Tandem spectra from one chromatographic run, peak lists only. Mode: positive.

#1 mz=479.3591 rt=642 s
    <392.2542, 1000>
    <308.1961, 662>
    <374.2430, 461>
    <479.3540, 46>

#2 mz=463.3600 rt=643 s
    <376.2595, 1000>
    <463.3615, 332>
    <102.1278, 94>
    <251.1608, 40>

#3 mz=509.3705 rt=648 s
    <492.3777, 1000>
    <491.3319, 578>
    <451.3786, 447>
    <449.3227, 371>
    <118.0985, 234>
    <477.4110, 217>
    <223.1790, 85>
    <453.1377, 80>
    <377.3876, 71>
    <435.4139, 66>

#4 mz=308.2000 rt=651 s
    <308.1966, 1000>
    <207.1123, 549>
    <224.1389, 334>
    <102.0912, 40>
    <290.1869, 35>
    <291.1699, 26>

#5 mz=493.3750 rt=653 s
    <392.3072, 1000>
    <102.0572, 647>
    <475.4173, 345>
    <493.3738, 284>
    <435.2069, 198>
    <476.2952, 181>
    <448.3224, 165>
    <417.3422, 130>
    <433.3440, 106>
    <461.4030, 79>

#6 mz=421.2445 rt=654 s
    <319.2181, 1000>
    <376.3027, 344>
    <337.1777, 162>
    <375.3097, 74>

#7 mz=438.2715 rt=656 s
    <393.2570, 1000>
    <338.2320, 741>
    <309.1994, 577>
    <375.2468, 533>
    <298.2008, 258>
    <308.1961, 252>
    <96.0806, 156>
    <392.2519, 128>
    <291.1950, 86>
    <337.1854, 75>

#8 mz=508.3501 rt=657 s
    <223.1324, 1000>
    <135.0801, 284>
    <490.9457, 181>
    <173.0952, 136>
    <276.2334, 89>
    <489.9506, 88>
    <291.1936, 76>
    <175.9471, 72>
    <379.1629, 71>
    <396.2726, 71>

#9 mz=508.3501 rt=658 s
    <491.3536, 1000>
    <223.0871, 155>
    <490.3319, 143>
    <421.3927, 53>

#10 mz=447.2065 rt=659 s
    <447.2049, 1000>
    <353.1872, 450>
    <391.1427, 231>
    <165.0309, 76>
    <297.1250, 57>
    <241.0618, 29>

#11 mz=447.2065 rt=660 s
    <391.2212, 1000>
    <353.2694, 659>
    <429.2328, 277>
    <431.1697, 259>
    <430.3331, 66>
    <335.1819, 58>
    <415.3307, 41>

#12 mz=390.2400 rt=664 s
    <306.2207, 1000>
    <307.1788, 179>
    <372.2789, 125>
    <362.2780, 54>

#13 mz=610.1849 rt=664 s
    <355.0692, 1000>
    <285.0092, 277>
    <221.0838, 256>
    <299.0612, 222>
    <239.0943, 163>
    <149.0446, 157>
    <281.0507, 124>
    <415.0358, 102>
    <400.9841, 100>
    <418.9945, 77>

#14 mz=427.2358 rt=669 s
    <410.4007, 1000>
    <409.2352, 844>
    <269.2474, 741>
    <315.2222, 661>
    <185.1417, 270>
    <341.0261, 251>
    <287.2611, 250>
    <367.2975, 220>
    <395.3984, 197>
    <386.2625, 184>

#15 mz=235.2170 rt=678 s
    <217.1852, 1000>
    <135.0180, 264>
    <175.0929, 161>
    <179.1061, 139>
    <113.0450, 135>
    <165.1552, 108>
    <189.1641, 90>
    <193.1310, 76>
    <161.0951, 71>
    <177.1118, 70>

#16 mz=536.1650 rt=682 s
    <299.0614, 1000>
    <281.0508, 590>
    <149.0446, 491>
    <415.0358, 450>
    <344.9757, 221>
    <167.0552, 164>
    <359.0280, 153>
    <221.0838, 104>
    <223.0632, 102>
    <341.0171, 83>

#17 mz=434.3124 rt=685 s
    <416.3151, 1000>
    <434.3178, 602>
    <102.1003, 517>
    <417.2834, 466>
    <376.3234, 464>
    <322.9148, 312>
    <350.3432, 218>
    <374.2797, 205>
    <321.9948, 166>
    <399.3868, 157>

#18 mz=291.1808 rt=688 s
    <235.0630, 1000>
    <273.2278, 758>
    <221.2057, 404>
    <249.1800, 248>
    <179.0637, 201>
    <245.2516, 121>
    <169.1368, 121>
    <274.2153, 102>
    <193.1261, 93>
    <263.3011, 86>

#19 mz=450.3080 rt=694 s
    <392.2536, 1000>
    <366.2387, 617>
    <308.1962, 592>
    <374.2430, 410>
    <348.2278, 404>
    <432.2792, 155>
    <306.1815, 122>
    <377.2599, 107>
    <239.1064, 103>
    <390.2385, 100>

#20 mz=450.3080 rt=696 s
    <392.3348, 1000>
    <432.4126, 588>
    <433.3392, 129>
    <348.3065, 111>
    <394.1954, 110>
    <376.4278, 85>
    <393.2784, 84>
    <408.4597, 84>
    <377.4458, 76>
    <418.3635, 62>

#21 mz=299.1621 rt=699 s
    <281.1650, 1000>
    <169.1533, 246>
    <239.1510, 217>
    <271.2212, 215>
    <177.0632, 178>
    <225.0525, 144>
    <253.2044, 137>
    <197.1429, 135>
    <199.0663, 135>
    <282.1679, 133>

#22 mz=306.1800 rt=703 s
    <288.2120, 1000>
    <223.1602, 790>
    <222.1576, 448>
    <289.2429, 260>
    <287.2321, 144>
    <231.2673, 142>
    <260.2174, 131>
    <250.2010, 109>
    <165.1096, 108>
    <184.1711, 96>

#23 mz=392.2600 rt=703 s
    <308.1972, 1000>
    <307.1841, 843>
    <374.2432, 692>
    <306.1810, 267>

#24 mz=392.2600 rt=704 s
    <374.2899, 1000>
    <307.2534, 515>
    <308.2143, 338>
    <306.2653, 146>
    <289.2368, 54>

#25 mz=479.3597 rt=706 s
    <392.3060, 1000>
    <461.3231, 196>
    <366.3471, 78>
    <419.3550, 60>
    <447.3182, 55>
    <421.3761, 52>
    <367.3510, 43>

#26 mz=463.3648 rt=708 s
    <445.3435, 1000>
    <446.2120, 897>
    <376.2957, 862>
    <405.1977, 184>
    <431.2600, 167>
    <403.2072, 160>
    <454.9155, 140>
    <418.3412, 133>
    <407.2179, 106>
    <444.5292, 98>

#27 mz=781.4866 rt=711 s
    <763.4668, 1000>
    <764.4880, 679>
    <749.6021, 418>
    <723.3501, 400>
    <721.5496, 290>
    <772.9475, 257>
    <737.5179, 233>
    <757.2972, 176>
    <390.1190, 157>
    <694.5397, 143>

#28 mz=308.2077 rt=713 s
    <290.2313, 1000>
    <207.1007, 842>
    <224.1308, 394>
    <291.2502, 289>
    <276.1588, 233>
    <270.8559, 212>
    <252.2165, 188>
    <271.9862, 139>
    <225.1653, 120>
    <299.1480, 119>

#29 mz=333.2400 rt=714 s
    <315.2639, 1000>
    <273.2267, 214>
    <277.1390, 100>
    <263.1804, 93>
    <287.3215, 72>
    <297.3195, 69>
    <255.2075, 68>
    <316.3199, 67>
    <275.2777, 57>
    <205.1954, 48>

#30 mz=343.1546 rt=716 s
    <325.2460, 1000>
    <287.1719, 844>
    <221.1067, 606>
    <297.0804, 278>
    <149.0328, 241>
    <205.1659, 217>
    <283.2226, 215>
    <326.3192, 188>
    <269.1858, 168>
    <220.1479, 160>

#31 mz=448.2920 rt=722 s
    <390.2791, 1000>
    <430.3445, 132>
    <364.2705, 104>
    <431.2457, 70>
    <432.1127, 46>

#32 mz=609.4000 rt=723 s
    <601.0436, 1000>
    <592.5823, 309>
    <355.1486, 229>
    <227.2161, 83>
    <591.5920, 64>

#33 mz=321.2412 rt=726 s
    <304.2966, 1000>
    <305.2564, 250>
    <262.3037, 121>
    <303.3423, 98>
    <196.1676, 77>
    <290.3435, 76>
    <264.2278, 71>
    <265.2855, 69>
    <263.3182, 62>
    <194.1273, 49>

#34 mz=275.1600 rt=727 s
    <257.2721, 1000>
    <219.0625, 967>
    <233.1270, 187>
    <229.1596, 150>
    <217.1816, 148>
    <258.1551, 143>
    <205.0478, 141>
    <149.0955, 139>
    <247.1260, 122>
    <215.1566, 104>

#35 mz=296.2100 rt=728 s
    <279.2687, 1000>
    <278.2517, 344>
    <296.2108, 163>
    <261.2748, 52>
    <240.2248, 49>
    <226.1874, 41>

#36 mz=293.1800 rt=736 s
    <275.1847, 1000>
    <109.0926, 298>
    <149.0324, 264>
    <237.1258, 263>
    <249.1895, 204>
    <127.1155, 203>
    <257.2110, 177>
    <235.2691, 159>
    <233.2295, 114>
    <209.2189, 109>

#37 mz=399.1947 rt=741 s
    <343.1298, 1000>
    <287.0672, 225>
    <283.1091, 43>

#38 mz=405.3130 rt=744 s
    <170.1455, 1000>
    <387.3604, 605>
    <349.0446, 386>
    <265.2448, 363>
    <169.1099, 269>
    <396.8286, 91>
    <388.3605, 83>
    <373.2106, 76>
    <345.0999, 65>
    <347.3767, 53>

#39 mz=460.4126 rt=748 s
    <348.3257, 1000>
    <321.2884, 304>
    <140.1291, 78>
    <347.3495, 70>

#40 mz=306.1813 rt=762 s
    <223.1163, 1000>
    <222.1129, 685>
    <288.2952, 443>
    <289.1499, 102>
    <287.1963, 88>
    <250.0908, 80>
    <139.0756, 48>

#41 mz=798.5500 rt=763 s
    <133.0857, 1000>
    <277.2159, 431>
    <278.2191, 403>
    <233.1894, 377>
    <234.1927, 289>
    <134.0891, 254>
    <177.1117, 196>
    <121.0646, 195>
    <279.2222, 184>
    <165.0906, 170>

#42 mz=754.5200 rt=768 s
    <133.0858, 1000>
    <277.2161, 439>
    <278.2191, 405>
    <233.1896, 330>
    <134.0891, 281>
    <234.1929, 256>
    <177.1118, 219>
    <279.2223, 192>
    <165.0908, 172>
    <121.0647, 163>

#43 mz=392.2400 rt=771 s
    <307.2254, 1000>
    <308.2239, 581>
    <306.2682, 276>
    <374.3117, 159>
    <309.2048, 78>
    <363.3404, 56>

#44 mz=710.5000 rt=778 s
    <133.0857, 1000>
    <278.2190, 379>
    <277.2161, 368>
    <233.1896, 306>
    <134.0890, 283>
    <234.1928, 225>
    <279.2223, 192>
    <90.0631, 167>
    <121.0644, 163>
    <177.1121, 147>

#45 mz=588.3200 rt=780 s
    <571.2948, 1000>
    <135.0802, 466>
    <136.0836, 254>
    <326.1826, 185>
    <286.1515, 181>
    <327.1856, 147>
    <285.1481, 123>
    <287.1541, 104>
    <325.1794, 92>
    <133.0646, 74>

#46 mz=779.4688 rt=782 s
    <133.0858, 1000>
    <233.1895, 763>
    <277.2159, 747>
    <121.0645, 335>
    <147.0802, 260>
    <177.1116, 185>
    <165.0905, 156>
    <227.2004, 140>
    <149.0959, 114>
    <131.0700, 89>

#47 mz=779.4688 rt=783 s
    <761.5867, 1000>
    <277.2595, 467>
    <735.6238, 442>
    <667.5728, 404>
    <762.5853, 313>
    <321.2816, 255>
    <691.6002, 250>
    <647.5535, 240>
    <747.4802, 191>
    <219.1126, 177>

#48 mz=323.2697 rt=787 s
    <265.2771, 1000>
    <251.2427, 791>
    <305.3077, 150>
    <291.2845, 120>
    <251.8488, 46>

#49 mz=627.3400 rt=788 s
    <489.3175, 1000>
    <326.2314, 819>
    <184.1689, 739>
    <526.8256, 576>
    <527.3267, 551>
    <244.1551, 528>
    <385.2683, 524>
    <123.1169, 349>
    <133.0852, 277>
    <625.1929, 270>

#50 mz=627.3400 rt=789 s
    <609.4380, 1000>
    <595.4160, 414>
    <341.3859, 391>
    <567.3818, 354>
    <515.4280, 311>
    <610.4330, 300>
    <569.4830, 298>
    <489.4318, 289>
    <618.7306, 280>
    <526.7697, 229>

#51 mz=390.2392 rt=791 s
    <306.2302, 1000>
    <307.1746, 185>
    <362.2979, 55>

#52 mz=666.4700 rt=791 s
    <133.0857, 1000>
    <278.2192, 435>
    <277.2159, 384>
    <564.3721, 333>
    <134.0891, 315>
    <279.2225, 299>
    <582.3821, 280>
    <234.1927, 276>
    <233.1895, 271>
    <177.1116, 238>

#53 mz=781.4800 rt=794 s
    <763.5214, 1000>
    <764.5184, 859>
    <694.6119, 309>
    <736.6681, 296>
    <723.5543, 196>
    <721.7214, 176>
    <665.4191, 164>
    <390.3752, 159>
    <749.4730, 149>
    <737.4691, 123>

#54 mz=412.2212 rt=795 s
    <355.1495, 1000>
    <412.2200, 815>
    <356.1575, 807>
    <313.1516, 215>
    <369.2142, 48>

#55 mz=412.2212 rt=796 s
    <356.1786, 1000>
    <355.1683, 343>
    <369.2419, 142>
    <395.2817, 110>
    <394.3120, 90>
    <313.1747, 88>

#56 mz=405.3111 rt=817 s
    <170.1259, 1000>
    <169.1316, 270>
    <387.3214, 122>

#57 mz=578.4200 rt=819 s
    <133.0857, 1000>
    <278.2192, 481>
    <561.3878, 399>
    <134.0890, 364>
    <449.2655, 303>
    <279.2210, 302>
    <177.1120, 267>
    <277.2159, 258>
    <448.2637, 185>
    <165.0909, 173>

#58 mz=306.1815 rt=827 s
    <223.1131, 1000>
    <222.1183, 622>
    <288.2140, 257>
    <183.1910, 112>
    <250.1402, 83>
    <289.2573, 80>
    <287.3015, 79>
    <184.1799, 55>
    <192.2173, 43>
    <139.1252, 42>

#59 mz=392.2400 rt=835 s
    <307.2337, 1000>
    <308.2222, 685>
    <306.2454, 296>
    <374.2959, 150>
    <309.2169, 100>
    <363.3794, 48>

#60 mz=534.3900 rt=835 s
    <133.0857, 1000>
    <405.2378, 603>
    <517.3630, 537>
    <134.0892, 416>
    <278.2192, 387>
    <279.2222, 384>
    <277.2158, 317>
    <177.1115, 304>
    <404.2354, 296>
    <165.0907, 265>

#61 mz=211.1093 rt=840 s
    <154.9934, 1000>
    <193.1244, 353>
    <98.9722, 215>
    <165.1967, 55>
    <175.1142, 51>
    <151.0816, 48>

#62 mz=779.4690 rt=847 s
    <761.6443, 1000>
    <747.5588, 610>
    <719.6680, 358>
    <770.8176, 282>
    <733.6171, 263>
    <732.0168, 259>
    <762.6956, 253>
    <730.5736, 252>
    <743.4865, 243>
    <757.0339, 241>

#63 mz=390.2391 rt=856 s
    <306.2742, 1000>
    <307.2077, 191>
    <362.3075, 56>

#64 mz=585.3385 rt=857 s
    <216.1227, 1000>
    <371.2174, 710>
    <585.3379, 365>
    <123.1168, 338>
    <324.2168, 116>
    <202.1071, 106>
    <227.2001, 66>
    <176.0915, 50>
    <331.1861, 48>
    <242.1384, 48>

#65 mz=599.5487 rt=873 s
    <487.5374, 1000>
    <460.4976, 614>
    <486.5443, 100>
    <348.3934, 51>

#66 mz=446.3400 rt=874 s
    <317.1853, 1000>
    <316.1833, 605>
    <133.0857, 391>
    <429.3099, 278>
    <165.0905, 208>
    <279.2223, 179>
    <166.0943, 173>
    <121.0647, 170>
    <134.0890, 158>
    <122.0679, 128>

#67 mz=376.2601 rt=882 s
    <358.2873, 1000>
    <293.2650, 218>
    <359.1808, 180>
    <302.1670, 95>
    <340.2755, 72>
    <357.4012, 59>
    <98.1056, 42>
    <341.2451, 42>

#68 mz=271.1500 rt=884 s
    <121.0647, 1000>
    <165.0907, 481>
    <133.0858, 229>
    <271.1505, 99>
    <209.1168, 81>
    <147.0802, 74>
    <93.0699, 61>

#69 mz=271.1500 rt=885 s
    <165.0829, 1000>
    <209.0636, 516>
    <177.0443, 358>
    <133.0448, 243>
    <89.0485, 186>
    <183.0661, 183>
    <227.0695, 111>
    <253.1617, 88>
    <121.0097, 79>

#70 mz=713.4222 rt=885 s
    <216.1226, 1000>
    <713.4216, 314>
    <298.2010, 198>
    <499.3007, 169>
    <123.1167, 126>
    <242.1383, 58>
    <159.0650, 46>

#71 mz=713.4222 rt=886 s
    <499.3886, 1000>
    <216.1574, 897>
    <581.4787, 557>
    <298.2794, 532>
    <416.2982, 181>
    <538.4634, 86>
    <159.1123, 50>

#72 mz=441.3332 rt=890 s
    <423.3557, 1000>
    <424.3615, 653>
    <381.3591, 394>
    <409.4274, 305>
    <400.3543, 269>
    <391.8156, 253>
    <325.2419, 204>
    <283.3041, 171>
    <395.2123, 167>
    <367.3091, 157>

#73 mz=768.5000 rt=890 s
    <103.0389, 1000>
    <104.0422, 212>
    <278.2192, 123>
    <277.2159, 123>
    <233.1895, 120>
    <147.0649, 87>
    <234.1926, 87>
    <133.0857, 76>
    <105.0430, 66>
    <121.0646, 63>

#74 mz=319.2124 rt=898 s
    <301.2542, 1000>
    <263.1202, 886>
    <197.1693, 627>
    <207.1778, 200>
    <179.0882, 114>
    <137.1194, 108>
    <149.0445, 90>
    <261.3118, 86>
    <273.3225, 81>
    <300.2383, 74>

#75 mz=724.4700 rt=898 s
    <103.0389, 1000>
    <104.0422, 151>
    <277.2159, 146>
    <278.2191, 133>
    <233.1894, 119>
    <234.1928, 100>
    <147.0649, 93>
    <121.0647, 70>
    <165.0907, 69>
    <133.0857, 55>

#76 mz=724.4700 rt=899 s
    <706.5471, 1000>
    <707.5812, 508>
    <235.1325, 349>
    <277.2690, 285>
    <278.2511, 269>
    <594.4359, 245>
    <322.3133, 218>
    <279.2143, 216>
    <321.2195, 176>
    <236.1160, 174>

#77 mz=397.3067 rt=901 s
    <379.3180, 1000>
    <397.3044, 255>
    <337.2369, 204>
    <365.3096, 166>
    <380.3141, 154>
    <163.0851, 113>
    <341.0892, 89>
    <361.3303, 76>
    <257.1557, 65>
    <275.2460, 65>

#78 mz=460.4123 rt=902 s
    <348.3372, 1000>
    <321.2853, 366>
    <443.3277, 216>
    <442.3289, 204>
    <404.2712, 96>
    <347.3306, 79>
    <140.1480, 64>
    <300.7095, 48>
    <424.3364, 41>
    <425.3217, 41>

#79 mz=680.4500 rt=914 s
    <103.0389, 1000>
    <104.0422, 199>
    <278.2191, 138>
    <277.2155, 112>
    <233.1893, 110>
    <578.3510, 104>
    <234.1928, 88>
    <105.0430, 84>
    <279.2220, 78>
    <147.0648, 69>

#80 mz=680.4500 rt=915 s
    <663.5350, 1000>
    <662.5261, 875>
    <278.2469, 371>
    <235.1147, 343>
    <277.2477, 340>
    <550.3829, 327>
    <279.2026, 254>
    <551.4782, 249>
    <322.2863, 217>
    <321.2816, 199>

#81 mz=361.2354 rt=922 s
    <343.2662, 1000>
    <329.2340, 152>
    <301.1282, 139>
    <344.2626, 134>
    <305.2558, 128>
    <303.3207, 125>
    <325.3581, 114>
    <342.3582, 97>
    <333.3742, 93>
    <315.2497, 83>

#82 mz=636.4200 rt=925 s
    <103.0389, 1000>
    <104.0422, 223>
    <278.2190, 142>
    <277.2158, 132>
    <279.2223, 106>
    <147.0650, 90>
    <105.0430, 89>
    <165.0905, 88>
    <233.1895, 85>
    <121.0647, 84>

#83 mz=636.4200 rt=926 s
    <619.4827, 1000>
    <507.3512, 432>
    <235.1019, 211>
    <279.2193, 205>
    <278.2159, 203>
    <506.3371, 190>
    <618.4726, 183>
    <277.2128, 174>
    <323.2817, 156>
    <236.0931, 142>

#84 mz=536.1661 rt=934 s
    <299.0614, 1000>
    <281.0507, 559>
    <149.0446, 521>
    <415.0358, 454>
    <344.9757, 206>
    <359.0279, 161>
    <167.0552, 155>
    <223.0631, 100>
    <221.0838, 99>
    <341.0174, 74>

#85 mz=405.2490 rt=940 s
    <303.1815, 1000>
    <375.2512, 593>
    <291.1941, 211>
    <321.1918, 103>

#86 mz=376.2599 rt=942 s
    <358.3493, 1000>
    <292.2352, 764>
    <291.2094, 610>
    <293.2112, 544>
    <274.2185, 429>
    <275.2727, 406>
    <318.3592, 317>
    <359.2493, 283>
    <260.2063, 240>
    <259.1628, 211>

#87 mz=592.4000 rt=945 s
    <103.0390, 1000>
    <592.3989, 242>
    <104.0423, 230>
    <278.2194, 166>
    <277.2162, 134>
    <165.0907, 126>
    <279.2224, 114>
    <105.0430, 110>
    <147.0649, 95>
    <235.1172, 76>

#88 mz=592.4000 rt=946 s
    <575.4393, 1000>
    <463.2744, 751>
    <462.2944, 590>
    <574.3964, 381>
    <235.0777, 234>
    <279.1613, 209>
    <278.2159, 205>
    <277.1758, 195>
    <323.2371, 148>
    <236.0813, 148>

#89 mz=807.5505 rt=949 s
    <647.4266, 1000>
    <563.3685, 339>
    <665.4359, 278>
    <731.4830, 136>
    <749.4932, 100>
    <581.3804, 64>

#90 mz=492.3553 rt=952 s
    <362.1591, 1000>
    <418.2216, 844>
    <361.1561, 417>
    <303.1808, 306>
    <306.0964, 287>
    <364.2779, 223>
    <305.0933, 220>
    <375.2510, 211>
    <363.2735, 209>
    <138.0492, 171>

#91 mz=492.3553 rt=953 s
    <474.3953, 1000>
    <405.3445, 785>
    <436.3239, 195>
    <418.2827, 171>
    <363.4156, 88>
    <473.7325, 85>
    <475.3414, 82>
    <364.3787, 60>
    <460.4998, 48>
    <420.3516, 43>

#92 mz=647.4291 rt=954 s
    <563.4715, 1000>
    <629.5280, 468>
    <545.4641, 233>
    <591.4656, 89>
    <638.7023, 72>
    <630.5836, 40>

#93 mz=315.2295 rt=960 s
    <297.3336, 1000>
    <259.2985, 326>
    <245.2714, 295>
    <231.1495, 232>
    <298.3444, 192>
    <287.3468, 155>
    <273.3044, 154>
    <257.2446, 151>
    <279.3468, 126>
    <296.3225, 116>

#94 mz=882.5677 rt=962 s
    <581.4454, 1000>
    <750.6422, 877>
    <467.4055, 865>
    <668.5307, 686>
    <865.6591, 486>
    <385.3157, 443>
    <298.1979, 427>
    <699.5990, 418>
    <499.3385, 393>
    <585.4786, 200>

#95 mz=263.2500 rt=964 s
    <245.2129, 1000>
    <132.1237, 660>
    <175.1410, 83>
    <217.1993, 53>
    <149.1216, 49>
    <151.1359, 49>
    <123.1320, 47>
    <205.2040, 46>
    <189.1333, 45>

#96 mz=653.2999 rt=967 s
    <597.3169, 1000>
    <635.3897, 295>
    <541.2587, 183>
    <579.3127, 102>
    <581.3319, 59>
    <598.1484, 49>

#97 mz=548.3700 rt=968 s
    <418.2423, 1000>
    <419.2278, 648>
    <530.3498, 607>
    <531.4067, 571>
    <417.2375, 366>
    <505.2892, 304>
    <235.1052, 201>
    <278.2181, 163>
    <236.0928, 127>
    <277.2431, 117>

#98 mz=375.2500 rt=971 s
    <291.2012, 1000>
    <274.2027, 665>
    <357.2727, 331>
    <259.1559, 304>
    <317.2749, 182>
    <318.1656, 164>
    <292.0891, 90>
    <319.1450, 80>
    <358.2516, 80>
    <331.3091, 70>

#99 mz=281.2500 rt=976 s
    <263.2818, 1000>
    <245.2784, 240>
    <235.2530, 162>
    <264.3032, 91>
    <225.1890, 75>
    <223.2726, 63>
    <155.1038, 49>
    <246.1848, 48>
    <169.1771, 46>
    <211.1724, 43>

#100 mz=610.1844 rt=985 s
    <285.0092, 1000>
    <355.0692, 995>
    <221.0838, 527>
    <299.0613, 493>
    <149.0446, 474>
    <239.0943, 344>
    <281.0507, 281>
    <400.9839, 235>
    <418.9948, 175>
    <344.9756, 167>

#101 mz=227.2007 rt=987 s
    <209.2560, 1000>
    <191.1938, 307>
    <169.1325, 261>
    <181.1947, 147>
    <199.2553, 43>

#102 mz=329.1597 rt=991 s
    <187.0837, 1000>
    <269.1528, 839>
    <311.1942, 454>
    <273.0893, 318>
    <253.0822, 179>
    <268.3365, 159>
    <217.1516, 96>
    <251.0296, 95>
    <227.2365, 87>
    <312.2924, 82>

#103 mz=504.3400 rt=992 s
    <103.0389, 1000>
    <104.0423, 287>
    <105.0431, 161>
    <165.0907, 142>
    <375.1908, 130>
    <121.0647, 99>
    <166.0942, 93>
    <279.2224, 90>
    <210.1207, 83>
    <209.1165, 81>

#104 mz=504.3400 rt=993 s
    <374.2513, 1000>
    <375.2440, 884>
    <487.4044, 474>
    <373.2715, 365>
    <486.4080, 295>
    <363.3604, 126>
    <209.1306, 68>
    <210.0951, 63>
    <235.1477, 58>
    <322.2854, 52>

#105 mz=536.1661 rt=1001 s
    <299.0617, 1000>
    <149.0448, 629>
    <281.0510, 574>
    <344.9761, 326>
    <167.0554, 201>
    <415.0363, 200>
    <359.0284, 138>
    <221.0840, 104>
    <223.0633, 81>
    <225.0429, 81>

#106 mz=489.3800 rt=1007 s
    <489.3781, 1000>
    <105.0699, 797>
    <377.2536, 316>
    <119.0491, 97>
    <140.1069, 41>
    <335.2555, 35>

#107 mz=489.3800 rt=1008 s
    <377.2630, 1000>
    <383.1504, 329>
    <293.0948, 273>
    <369.2040, 268>
    <471.3801, 153>
    <472.3846, 142>
    <229.0462, 112>
    <233.1513, 84>
    <265.1223, 77>
    <105.0519, 67>

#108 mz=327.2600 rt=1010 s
    <169.1200, 1000>
    <309.2275, 192>
    <214.1571, 130>
    <267.0992, 80>
    <251.0024, 61>
    <151.0913, 55>
    <205.1104, 53>

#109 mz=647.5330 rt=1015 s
    <535.4860, 1000>
    <508.4946, 643>
    <600.6285, 321>
    <547.3085, 130>
    <629.5978, 107>
    <526.5912, 89>
    <534.6686, 56>
    <396.3428, 48>
    <460.5330, 46>

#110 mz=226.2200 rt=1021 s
    <167.1780, 1000>
    <208.1720, 821>
    <86.1174, 271>
    <209.1595, 261>
    <100.1361, 248>
    <141.1869, 173>
    <155.1341, 83>
    <198.2355, 67>
    <142.1407, 66>
    <191.1842, 51>

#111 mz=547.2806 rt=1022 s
    <103.0389, 1000>
    <461.3827, 454>
    <349.2579, 264>
    <165.0907, 196>
    <121.0646, 174>
    <133.0858, 172>
    <277.2162, 154>
    <435.3189, 125>
    <104.0422, 106>
    <278.2195, 105>

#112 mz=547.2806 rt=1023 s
    <529.4771, 1000>
    <530.4305, 946>
    <461.4429, 382>
    <417.2503, 183>
    <435.3901, 165>
    <349.2727, 93>
    <418.2654, 60>
    <528.5518, 43>

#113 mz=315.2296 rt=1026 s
    <117.0307, 1000>
    <297.3332, 450>
    <193.0777, 223>
    <209.1065, 108>
    <165.1314, 99>
    <149.0921, 97>
    <259.2157, 93>
    <296.3410, 90>
    <233.1834, 86>
    <231.1896, 79>

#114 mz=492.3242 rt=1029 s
    <379.3143, 1000>
    <380.2862, 964>
    <475.3444, 684>
    <474.4090, 137>

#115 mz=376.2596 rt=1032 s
    <358.2590, 1000>
    <293.1744, 366>
    <359.3162, 327>
    <302.2807, 287>
    <292.2127, 135>
    <320.3024, 125>
    <341.2792, 113>
    <344.3789, 101>
    <340.2383, 83>
    <316.3024, 69>

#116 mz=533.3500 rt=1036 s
    <515.4499, 1000>
    <516.4565, 738>
    <475.4017, 318>
    <392.4501, 266>
    <473.4196, 189>
    <477.2705, 177>
    <524.9309, 149>
    <421.4315, 94>
    <447.4852, 93>
    <390.4116, 92>

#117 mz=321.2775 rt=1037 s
    <209.1567, 1000>
    <303.3055, 768>
    <209.8103, 100>
    <151.1602, 73>
    <149.1693, 55>
    <195.2359, 45>
    <179.2108, 44>
    <279.3477, 42>
    <109.1286, 42>

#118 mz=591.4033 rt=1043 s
    <584.1047, 1000>
    <534.4287, 691>
    <255.2525, 413>
    <575.4940, 400>
    <574.4899, 219>
    <533.4977, 165>
    <536.2323, 76>
    <581.4101, 61>
    <532.5691, 55>
    <256.2916, 45>

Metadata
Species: Homo sapiens
Instrument: LTQ Orbitrap Velos
Method: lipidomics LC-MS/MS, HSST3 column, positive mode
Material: primary lung fibroblasts
Time: 24 h
Treatment: mock infection (control)
Title: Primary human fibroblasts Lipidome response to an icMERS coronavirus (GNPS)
